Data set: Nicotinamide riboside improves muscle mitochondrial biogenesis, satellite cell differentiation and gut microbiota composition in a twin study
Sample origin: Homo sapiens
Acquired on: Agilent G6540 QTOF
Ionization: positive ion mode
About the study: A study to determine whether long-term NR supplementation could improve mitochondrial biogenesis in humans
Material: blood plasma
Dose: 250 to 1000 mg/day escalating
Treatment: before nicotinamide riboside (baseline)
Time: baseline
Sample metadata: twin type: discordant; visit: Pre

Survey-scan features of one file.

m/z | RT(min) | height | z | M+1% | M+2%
349.950 | 3.55 | 7.6e2 | - | - | -
190.823 | 3.55 | 7.2e2 | - | - | -
333.300 | 3.55 | 7.1e2 | - | - | -
547.399 | 3.55 | 6.8e2 | 1 | 41 | -
217.003 | 3.55 | 6.4e2 | - | - | -
520.338 | 3.55 | 5.6e2 | - | - | -
760.581 | 3.55 | 5.3e2 | - | - | -
210.160 | 3.55 | 5.1e2 | - | - | -
297.242 | 3.55 | 5.1e2 | - | - | -
688.519 | 3.55 | 4.9e2 | - | - | -
1012.070 | 3.55 | 4.8e2 | - | - | -
299.138 | 3.55 | 4.6e2 | - | - | -
694.372 | 3.55 | 4.3e2 | - | - | -
968.208 | 3.55 | 3.9e2 | - | - | -
786.203 | 3.55 | 3.9e2 | - | - | -
283.008 | 3.56 | 1.8e3 | - | - | -
276.196 | 3.56 | 1.1e3 | - | - | -
1008.075 | 3.56 | 8.6e2 | - | - | -
1010.073 | 3.56 | 8.5e2 | - | - | -
558.489 | 3.56 | 8.2e2 | - | - | -
184.047 | 3.56 | 7.8e2 | - | - | -
1006.078 | 3.56 | 7.3e2 | - | - | -
394.649 | 3.56 | 7.2e2 | - | - | -
396.646 | 3.56 | 7.1e2 | - | - | -
308.116 | 3.56 | 6.9e2 | - | - | -
269.976 | 3.56 | 6.3e2 | - | - | -
1004.082 | 3.56 | 6.0e2 | - | - | -
758.567 | 3.56 | 5.4e2 | 1 | 70 | -
358.094 | 3.56 | 5.3e2 | - | - | -
996.090 | 3.56 | 4.5e2 | - | - | -
174.125 | 3.56 | 4.0e2 | - | - | -
148.122 | 3.56 | 3.9e2 | - | - | -
964.219 | 3.56 | 3.7e2 | - | - | -
496.339 | 3.57 | 1.5e3 | 1 | 32 | -
122.081 | 3.57 | 1.2e3 | - | - | -
225.034 | 3.57 | 9.6e2 | - | - | -
990.105 | 3.57 | 6.7e2 | - | - | -
992.101 | 3.57 | 6.6e2 | - | - | -
346.131 | 3.57 | 6.6e2 | - | - | -
271.972 | 3.57 | 6.1e2 | - | - | -
320.965 | 3.57 | 6.0e2 | - | - | -
546.508 | 3.57 | 5.5e2 | - | - | -
258.101 | 3.57 | 4.8e2 | - | - | -
435.180 | 3.57 | 4.7e2 | - | - | -
786.272 | 3.57 | 4.7e2 | - | - | -
370.878 | 3.57 | 4.6e2 | - | - | -
290.104 | 3.57 | 4.5e2 | - | - | -
292.901 | 3.57 | 4.5e2 | - | - | -
618.443 | 3.57 | 4.3e2 | - | - | -
484.402 | 3.57 | 3.9e2 | - | - | -
376.297 | 3.58 | 2.1e3 | - | - | -
116.891 | 3.58 | 1.4e3 | - | - | -
468.581 | 3.58 | 9.2e2 | - | - | -
644.493 | 3.58 | 7.7e2 | - | - | -
228.087 | 3.58 | 4.7e2 | - | - | -
615.087 | 3.58 | 4.5e2 | - | - | -
1002.085 | 3.58 | 4.2e2 | - | - | -
978.119 | 3.58 | 3.9e2 | - | - | -
283.175 | 3.58 | 3.9e2 | - | - | -
974.128 | 3.58 | 3.8e2 | - | - | -
470.579 | 3.59 | 1.1e3 | - | - | -
364.142 | 3.59 | 1.0e3 | - | - | -
408.178 | 3.59 | 8.1e2 | - | - | -
425.367 | 3.59 | 7.5e2 | - | - | -
798.778 | 3.59 | 6.8e2 | - | - | -
266.106 | 3.59 | 6.3e2 | - | - | -
544.512 | 3.59 | 6.0e2 | - | - | -
994.096 | 3.59 | 5.8e2 | - | - | -
354.339 | 3.59 | 5.0e2 | - | - | -
391.340 | 3.59 | 5.0e2 | - | - | -
522.352 | 3.59 | 4.9e2 | - | - | -
119.090 | 3.59 | 4.6e2 | - | - | -
237.233 | 3.59 | 4.3e2 | - | - | -
506.216 | 3.59 | 3.9e2 | - | - | -
380.337 | 3.61 | 1.8e3 | - | - | -
312.156 | 3.61 | 1.0e3 | - | - | -
114.065 | 3.61 | 8.0e2 | - | - | -
796.781 | 3.61 | 7.3e2 | - | - | -
675.675 | 3.61 | 6.9e2 | - | - | -
702.539 | 3.61 | 5.1e2 | - | - | -
219.068 | 3.61 | 5.1e2 | - | - | -
988.105 | 3.61 | 5.0e2 | - | - | -
170.854 | 3.61 | 4.7e2 | - | - | -
538.534 | 3.61 | 4.6e2 | - | - | -
334.310 | 3.61 | 4.3e2 | - | - | -
392.652 | 3.61 | 3.8e2 | - | - | -
318.721 | 3.62 | 6.9e2 | - | - | -
377.300 | 3.62 | 6.3e2 | - | - | -
497.344 | 3.62 | 5.6e2 | - | - | -
243.135 | 3.62 | 5.5e2 | - | - | -
279.029 | 3.62 | 5.4e2 | - | - | -
280.238 | 3.62 | 4.5e2 | - | - | -
290.904 | 3.62 | 4.4e2 | - | - | -
338.147 | 3.62 | 3.8e2 | - | - | -
320.717 | 3.63 | 1.1e3 | - | - | -
282.278 | 3.63 | 6.1e2 | - | - | -
227.154 | 3.63 | 5.5e2 | - | - | -
838.641 | 3.63 | 5.4e2 | - | - | -
821.705 | 3.63 | 5.1e2 | - | - | -
275.035 | 3.63 | 4.9e2 | - | - | -
